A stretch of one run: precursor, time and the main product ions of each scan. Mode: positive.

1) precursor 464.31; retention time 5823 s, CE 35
#mz	Abundance
292.2608	42
446.3209	999

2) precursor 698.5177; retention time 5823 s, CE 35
#mz	Abundance
245.9788	149
424.5062	240
489.3312	170
545.4232	553
548.8714	159
585.1827	181
625.9869	220
655.5927	329
680.6230	999
681.4885	278

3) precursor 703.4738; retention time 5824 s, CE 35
#mz	Abundance
317.3035	294
351.3389	430
353.3240	777
409.3860	999
545.4956	539
603.4803	867
604.5483	198
684.9688	248
685.5998	586
686.4833	259

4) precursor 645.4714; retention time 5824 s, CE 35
#mz	Abundance
351.1808	141
419.0300	128
469.3646	260
513.2951	147
525.8666	351
572.0374	136
596.3442	193
602.6505	331
627.4659	999
628.3831	280

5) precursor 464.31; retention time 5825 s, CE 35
#mz	Abundance
292.4094	36
310.4343	374
390.4263	23
446.4362	999

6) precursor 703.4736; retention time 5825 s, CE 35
#mz	Abundance
317.2742	294
335.3350	300
351.1594	496
409.3078	999
545.4294	538
546.5222	607
589.2707	240
603.5213	673
604.3787	247
685.5640	985

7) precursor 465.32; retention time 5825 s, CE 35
#mz	Abundance
310.2846	80
391.4465	22
446.8007	678
447.4095	999

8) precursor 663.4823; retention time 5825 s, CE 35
#mz	Abundance
207.1459	336
349.1862	190
497.0270	312
519.4999	447
552.0601	379
579.6788	310
605.4549	301
607.1536	383
627.5651	951
645.6868	999

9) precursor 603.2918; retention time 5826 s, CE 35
#mz	Abundance
269.2415	556
297.2722	180
361.2754	454
362.4125	543
398.2624	292
473.3340	213
479.2885	319
543.7698	177
549.5347	333
586.3325	999

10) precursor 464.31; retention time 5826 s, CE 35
#mz	Abundance
310.3404	294
446.3433	999

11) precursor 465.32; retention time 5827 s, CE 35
#mz	Abundance
292.3507	31
446.4530	405
447.3841	999

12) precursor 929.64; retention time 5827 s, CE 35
#mz	Abundance
441.5048	160
466.0510	999
611.1248	301
628.6196	206
701.5114	433
749.0210	484
759.4139	229
812.3082	289
839.4868	311
911.4645	425

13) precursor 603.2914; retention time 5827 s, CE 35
#mz	Abundance
317.1290	257
353.3884	214
361.3520	446
362.3258	528
366.3494	225
421.9206	362
441.0512	210
442.2604	555
482.9102	277
586.3557	999

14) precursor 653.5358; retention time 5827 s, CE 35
#mz	Abundance
371.4411	57
383.3480	109
387.4583	134
401.4078	49
431.2837	50
443.2519	50
523.1430	58
583.6263	44
604.4888	92
635.5941	999

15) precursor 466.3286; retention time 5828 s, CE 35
#mz	Abundance
172.9861	22
311.3476	72
423.2226	359
448.3938	999

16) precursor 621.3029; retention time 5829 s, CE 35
#mz	Abundance
329.1741	50
343.0541	65
361.3056	81
391.3327	52
458.9633	45
522.3369	135
523.8034	111
559.4867	120
585.6608	109
603.3336	999

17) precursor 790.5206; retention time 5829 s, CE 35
#mz	Abundance
614.5252	305
615.3892	187
632.4511	233
633.3252	169
654.5560	157
737.5938	204
754.8200	227
755.5159	498
772.1826	292
773.4174	999

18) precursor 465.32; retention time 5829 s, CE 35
#mz	Abundance
293.2320	81
310.3675	155
391.4272	23
420.9226	31
446.3381	179
447.3222	999

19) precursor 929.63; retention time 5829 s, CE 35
#mz	Abundance
464.3520	506
530.9392	280
571.0325	193
608.1312	999
657.3945	260
676.4724	322
770.7398	337
851.6849	486

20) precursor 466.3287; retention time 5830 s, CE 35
#mz	Abundance
423.2606	302
448.2834	999

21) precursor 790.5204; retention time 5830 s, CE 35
#mz	Abundance
614.4647	594
632.3148	432
633.2280	358
654.4775	355
655.4835	302
673.3763	229
754.4230	556
755.4212	821
772.5649	371
773.5171	999

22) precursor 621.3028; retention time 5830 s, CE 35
#mz	Abundance
261.0048	262
317.1376	194
361.4366	999
435.4770	343
489.2681	270
505.2949	333
507.5806	183
526.0798	217
602.4239	173
603.4576	598

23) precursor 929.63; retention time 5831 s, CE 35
#mz	Abundance
344.2096	792
401.0233	234
464.3851	876
753.5773	289
761.9221	335
765.4424	475
868.5489	937
893.2875	486
896.4621	409
911.1882	999

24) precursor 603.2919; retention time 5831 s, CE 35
#mz	Abundance
269.2722	999
270.2872	280
317.2275	286
353.3504	575
357.1036	520
361.3550	999
362.3723	905
585.4691	343
586.4066	271
587.2891	586

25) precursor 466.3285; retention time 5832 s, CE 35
#mz	Abundance
310.3242	27
422.6926	22
423.3207	321
448.2636	999

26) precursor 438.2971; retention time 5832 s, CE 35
#mz	Abundance
266.2870	46
284.3095	281
395.0907	34
420.3382	999
421.2417	117

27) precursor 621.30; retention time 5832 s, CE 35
#mz	Abundance
210.0960	100
323.1227	114
415.3746	82
435.7128	93
440.2983	208
487.5235	100
563.6555	239
564.9955	245
579.9320	78
603.1590	999

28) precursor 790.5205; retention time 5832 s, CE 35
#mz	Abundance
614.4881	289
631.9366	288
632.6476	247
633.3922	326
655.5507	409
673.3868	125
754.5089	313
755.3467	545
772.2659	323
773.3779	999

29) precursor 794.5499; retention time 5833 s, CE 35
#mz	Abundance
283.2797	309
394.0019	236
520.6805	178
545.4962	306
585.2559	196
627.4379	704
645.3714	439
663.7057	237
672.5994	130
776.4228	999

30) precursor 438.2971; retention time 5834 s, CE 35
#mz	Abundance
395.1967	32
420.3477	999
421.2263	119

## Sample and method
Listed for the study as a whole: food metagenome, blank sample
Acquired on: LTQ-FT (Thermo Fisher Scientific)
This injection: food: Pork hum; organism: food metagenome
Project: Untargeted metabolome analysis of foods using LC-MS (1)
